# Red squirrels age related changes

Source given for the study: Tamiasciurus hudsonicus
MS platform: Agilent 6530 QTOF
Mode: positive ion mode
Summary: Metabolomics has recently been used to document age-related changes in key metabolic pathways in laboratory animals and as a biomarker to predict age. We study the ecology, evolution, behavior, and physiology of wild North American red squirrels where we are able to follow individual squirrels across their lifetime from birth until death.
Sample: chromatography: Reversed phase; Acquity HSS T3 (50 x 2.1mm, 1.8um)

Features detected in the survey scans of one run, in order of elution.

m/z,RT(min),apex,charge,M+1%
212.069,11.85,3.1e3,-,-
191.084,11.86,8.3e3,-,-
190.086,11.86,5.3e3,-,-
158.005,11.89,3.3e3,-,-
142.966,11.90,4.2e3,-,-
183.100,11.93,3.3e3,-,-
449.760,11.94,3.2e3,2,67
385.221,11.95,8.6e3,1,23
555.238,11.96,6.9e3,2,47
360.508,11.96,5.5e3,3,60
554.736,11.96,5.0e3,-,-
550.261,11.96,4.7e3,2,64
370.160,11.96,4.1e3,-,-
547.253,11.97,1.1e4,2,60
370.495,11.97,9.8e3,3,57
310.202,11.98,1.5e4,1,22
398.155,12.00,1.0e4,1,24
333.144,12.00,4.8e3,1,25
355.128,12.00,4.3e3,-,-
193.087,12.00,7.0e3,-,-
233.079,12.01,7.8e3,1,17
167.014,12.05,4.6e3,-,-
964.477,12.09,4.3e3,2,88
650.645,12.09,3.2e3,3,113
572.293,12.13,3.7e3,1,31
572.460,12.14,8.2e3,3,74
572.626,12.14,7.3e3,3,59
858.439,12.14,5.3e3,-,-
686.952,12.15,1.5e4,1,6
686.751,12.15,1.5e4,1,12
687.151,12.15,1.2e4,-,-
686.550,12.15,7.8e3,1,59
687.351,12.15,7.4e3,-,-
858.191,12.15,5.6e3,2,70
728.361,12.17,5.2e3,3,138
698.786,12.18,1.3e4,2,78
823.414,12.18,4.7e3,-,-
709.776,12.18,4.5e3,2,71
823.013,12.18,4.2e3,-,-
823.613,12.19,3.6e3,-,-
823.214,12.20,5.9e3,-,-
619.751,12.21,1.3e4,2,67
630.743,12.22,4.5e3,2,66
354.128,12.23,2.3e4,-,-
460.782,12.26,3.3e3,2,60
439.137,12.29,2.0e4,1,26
191.071,12.29,1.4e4,1,14
123.508,12.29,6.3e3,-,-
114.502,12.29,6.2e3,-,-
485.279,12.30,2.0e4,2,57
355.129,12.30,1.0e4,-,-
151.075,12.30,8.2e3,1,12
144.020,12.30,5.2e3,-,-
632.923,12.30,4.9e3,-,-
790.404,12.30,3.8e3,2,55
247.034,12.30,3.8e3,-,-
288.054,12.30,3.2e3,1,22
633.126,12.30,3.0e3,-,-
765.705,12.30,1.0e4,3,121
632.525,12.30,7.6e3,-,-
632.323,12.30,4.8e3,-,-
135.018,12.30,3.5e3,-,-
790.654,12.30,3.4e3,-,-
632.724,12.31,8.1e3,-,-
301.119,12.32,1.2e4,1,20
184.991,12.35,3.7e3,-,-
585.272,12.40,1.3e4,1,41
347.161,12.41,5.8e3,1,25
195.100,12.46,8.3e3,1,14
155.107,12.46,5.3e3,1,13
774.392,12.47,5.1e3,-,-
774.192,12.47,4.5e3,-,-
774.591,12.48,4.9e3,-,-
362.118,12.49,1.6e4,1,22
774.786,12.49,3.1e3,-,-
763.969,12.52,8.7e3,-,-
763.770,12.52,7.4e3,-,-
764.367,12.52,4.4e3,-,-
763.565,12.52,3.4e3,1,52
764.168,12.53,6.0e3,-,-
541.779,12.54,3.9e3,-,-
763.573,12.54,3.2e3,-,-
542.026,12.55,3.0e3,-,-
541.528,12.56,3.5e3,2,72
443.005,12.64,1.2e4,-,-
448.010,12.65,4.7e3,-,-
447.507,12.65,1.9e4,-,-
447.258,12.65,1.8e4,2,61
442.755,12.65,1.1e4,2,68
521.763,12.66,4.1e3,2,60
486.774,12.69,7.3e3,2,60
487.025,12.70,6.9e3,2,30
648.697,12.70,4.8e3,3,122
551.618,12.70,8.2e3,3,90
743.045,12.72,3.0e3,3,101
506.041,12.75,8.2e3,2,33
505.790,12.75,6.8e3,2,68
682.098,12.79,8.5e3,2,45
682.350,12.79,6.6e3,1,8
681.851,12.79,4.8e3,1,41
